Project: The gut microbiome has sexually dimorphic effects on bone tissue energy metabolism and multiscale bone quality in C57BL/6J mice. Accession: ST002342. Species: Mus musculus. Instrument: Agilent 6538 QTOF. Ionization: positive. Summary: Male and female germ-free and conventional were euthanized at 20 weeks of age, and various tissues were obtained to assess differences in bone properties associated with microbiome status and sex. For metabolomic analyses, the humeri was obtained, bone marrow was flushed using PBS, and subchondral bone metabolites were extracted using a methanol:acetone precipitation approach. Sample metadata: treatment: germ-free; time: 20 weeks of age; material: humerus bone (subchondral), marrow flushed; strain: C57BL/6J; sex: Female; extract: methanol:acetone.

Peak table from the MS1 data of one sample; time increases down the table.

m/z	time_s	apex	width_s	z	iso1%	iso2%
179.904	637	1.4e3	45	-	-	-
1559.907	637	1.3e3	214	-	-	-
140.915	639	1.9e3	22	-	-	-
116.970	639	1.1e3	8	-	-	-
116.106	639	1.1e3	8	-	-	-
113.935	641	2.8e3	34	-	-	-
214.838	641	1.5e3	7	-	-	-
137.958	643	3.0e3	10	-	-	-
324.886	643	1.3e3	11	-	-	-
178.884	645	8.4e2	7	-	-	-
124.152	646	3.3e3	72	-	-	-
305.154	646	1.3e3	35	-	-	-
295.188	646	1.3e3	41	-	-	-
124.183	646	9.3e2	8	-	-	-
120.964	647	4.0e3	44	-	-	-
217.103	647	3.9e3	14	-	-	-
172.861	647	1.6e3	15	-	-	-
122.141	647	8.2e2	12	-	-	-
126.089	649	1.8e3	33	-	-	-
124.268	649	8.9e2	11	-	-	-
213.881	650	1.7e3	15	-	-	-
113.939	650	1.7e3	11	-	-	-
124.253	650	8.4e2	14	-	-	-
301.134	652	1.6e3	59	-	-	-
132.899	652	1.3e3	14	-	-	-
131.959	652	9.4e2	10	-	-	-
197.886	652	8.9e2	11	-	-	-
124.307	652	8.1e2	14	-	-	-
128.960	653	1.4e3	10	-	-	-
148.110	654	2.6e3	76	-	-	-
132.063	654	1.3e3	16	-	-	-
425.210	654	1.0e3	10	-	-	-
102.937	656	2.0e3	11	-	-	-
116.947	656	1.2e3	19	-	-	-
130.998	657	1.8e3	84	-	-	-
139.100	657	1.8e3	18	-	-	-
125.960	657	1.1e3	16	-	-	-
213.886	658	1.8e3	61	-	-	-
140.915	658	1.6e3	42	-	-	-
132.075	658	1.1e3	10	-	-	-
172.856	660	1.8e3	10	-	-	-
158.946	660	1.6e3	8	-	-	-
178.884	662	1.2e3	12	-	-	-
141.957	664	3.0e3	16	-	-	-
197.910	664	1.6e3	15	-	-	-
161.977	664	1.4e3	14	-	-	-
143.991	665	3.2e3	42	-	-	-
285.276	665	1.5e3	15	-	-	-
158.972	665	1.3e3	20	-	-	-
265.881	665	9.4e2	15	-	-	-
213.881	667	2.6e3	12	-	-	-
139.104	667	2.2e3	8	-	-	-
161.101	667	1.0e3	26	-	-	-
324.886	668	1.2e3	14	-	-	-
221.874	668	1.1e3	12	-	-	-
353.256	669	1.6e3	11	-	-	-
144.923	669	1.4e3	8	-	-	-
126.961	671	2.9e3	25	-	-	-
1243.953	672	8.9e2	20	-	-	-
175.915	672	8.6e2	10	-	-	-
113.939	675	1.5e3	30	-	-	-
220.875	675	1.1e3	11	-	-	-
126.965	676	2.7e3	20	-	-	-
132.063	676	1.0e3	14	-	-	-
102.007	676	7.9e2	40	-	-	-
295.188	677	1.3e3	41	-	-	-
193.972	677	7.8e2	25	-	-	-
116.947	677	7.5e2	10	-	-	-
118.907	679	2.2e3	16	-	-	-
126.089	679	1.0e3	12	-	-	-
143.995	680	2.9e3	97	-	-	-
128.960	680	1.8e3	20	-	-	-
220.932	680	1.4e3	12	-	-	-
1521.946	680	9.4e2	26	-	-	-
141.933	681	1.3e3	19	-	-	-
152.901	681	7.5e2	14	-	-	-
102.937	683	1.3e3	33	-	-	-
122.141	683	8.1e2	15	-	-	-
236.851	684	1.2e3	18	-	-	-
132.099	684	1.0e3	41	-	-	-
214.915	686	4.9e3	53	-	-	-
200.852	686	1.9e3	105	-	-	-
285.271	686	1.8e3	33	-	-	-
305.148	686	1.7e3	30	-	-	-
102.053	686	9.3e2	11	-	-	-
115.956	687	2.9e3	97	-	-	-
184.883	688	4.6e3	215	-	-	-
214.838	688	1.1e3	20	-	-	-
126.089	688	8.3e2	8	-	-	-
111.965	690	1.1e3	10	-	-	-
324.886	691	1.2e3	23	-	-	-
104.104	691	1.2e3	30	-	-	-
240.839	691	1.1e3	15	-	-	-
125.960	691	9.7e2	16	-	-	-
115.960	692	2.3e3	8	-	-	-
226.152	692	1.4e3	37	-	-	-
150.127	694	1.9e3	11	-	-	-
121.086	695	1.4e3	26	-	-	-
139.117	695	9.6e2	8	-	-	-
198.125	695	8.4e2	8	-	-	-
141.953	696	3.2e3	54	-	-	-
126.957	696	2.6e3	8	-	-	-
130.998	696	1.4e3	29	-	-	-
139.104	698	1.8e3	15	-	-	-
241.877	699	1.9e3	56	-	-	-
164.925	699	1.4e3	65	-	-	-
161.977	699	1.4e3	30	-	-	-
158.972	699	1.1e3	31	-	-	-
1521.954	699	9.0e2	5	-	-	-
102.123	701	1.7e3	8	-	-	-
179.904	702	1.4e3	14	-	-	-
215.119	702	9.7e2	14	-	-	-
114.062	702	8.9e2	12	-	-	-
126.965	705	2.2e3	12	-	-	-
132.063	705	1.2e3	82	-	-	-
131.999	705	9.5e2	12	-	-	-
102.127	706	1.7e3	26	-	-	-
113.939	706	1.5e3	12	-	-	-
197.910	706	1.2e3	11	-	-	-
319.219	706	7.7e2	14	-	-	-
118.907	707	1.8e3	7	-	-	-
130.155	707	1.4e3	143	-	-	-
140.915	707	1.2e3	12	-	-	-
220.932	707	9.9e2	8	-	-	-
158.976	707	9.8e2	10	-	-	-
288.912	710	1.6e3	14	-	-	-
245.095	710	1.1e3	5	-	-	-
124.148	711	2.3e3	7	-	-	-
137.958	713	2.9e3	12	-	-	-
282.902	713	9.4e2	11	-	-	-
148.110	714	1.7e3	27	-	-	-
164.925	714	1.0e3	10	-	-	-
216.918	714	7.8e2	11	-	-	-
100.074	716	1.6e3	26	-	-	-
1243.957	716	1.0e3	12	-	-	-
295.188	717	1.2e3	71	-	-	-
217.097	718	3.7e3	41	-	-	-
124.152	718	2.3e3	16	-	-	-
113.935	718	1.6e3	16	-	-	-
158.972	718	1.2e3	11	-	-	-
236.851	718	1.1e3	11	-	-	-
116.928	718	1.0e3	14	-	-	-
179.904	718	9.4e2	10	-	-	-
102.123	720	1.8e3	15	-	-	-
105.940	720	1.6e3	26	-	-	-
161.977	720	1.3e3	16	-	-	-
291.187	720	8.5e2	8	-	-	-
245.095	721	1.1e3	19	-	-	-
135.001	721	7.0e2	11	-	-	-
213.886	722	2.9e3	8	-	-	-
220.932	725	1.1e3	16	-	-	-
353.263	728	1.7e3	52	-	-	-
197.910	728	1.4e3	31	-	-	-
204.884	728	1.4e3	37	-	-	-
139.104	729	2.0e3	29	-	-	-
102.127	729	1.4e3	7	-	-	-
161.101	729	1.4e3	12	-	-	-
220.875	729	9.3e2	10	-	-	-
146.077	729	7.8e2	16	-	-	-
166.133	731	1.5e3	7	-	-	-
114.951	732	2.5e3	23	-	-	-
178.884	732	9.0e2	29	-	-	-
124.148	733	2.1e3	14	-	-	-
222.895	733	1.0e3	15	-	-	-
305.148	735	1.8e3	48	-	-	-
172.861	735	1.3e3	12	-	-	-
102.123	736	1.9e3	10	-	-	-
118.907	736	1.7e3	14	-	-	-
425.210	737	9.2e2	16	-	-	-
111.943	739	2.2e3	11	-	-	-
102.937	739	1.0e3	31	-	-	-
288.918	740	1.8e3	54	-	-	-
113.935	740	1.2e3	10	-	-	-
243.936	740	1.2e3	22	-	-	-
122.946	740	9.2e2	16	-	-	-
161.977	741	1.6e3	19	-	-	-
214.838	741	1.4e3	45	-	-	-
132.099	741	1.1e3	19	-	-	-
116.928	743	1.5e3	52	-	-	-
305.154	743	1.5e3	7	-	-	-
116.102	743	1.0e3	12	-	-	-
193.991	743	9.3e2	14	-	-	-
126.965	744	2.5e3	20	-	-	-
123.154	744	1.1e3	48	-	-	-
324.886	744	9.0e2	15	-	-	-
126.124	746	2.2e3	14	-	-	-
100.074	746	1.1e3	15	-	-	-
132.899	746	1.1e3	27	-	-	-
213.881	747	2.2e3	23	-	-	-
1559.909	747	1.3e3	165	-	-	-
166.128	748	2.1e3	22	-	-	-
148.110	748	2.0e3	123	-	-	-
102.007	748	8.1e2	26	-	-	-
214.915	750	4.3e3	71	-	-	-
164.925	750	1.5e3	84	-	-	-
215.083	751	1.2e3	33	-	-	-
217.103	752	3.2e3	26	-	-	-
220.932	752	1.7e3	15	-	-	-
285.271	754	1.7e3	11	-	-	-
121.086	754	1.5e3	23	-	-	-
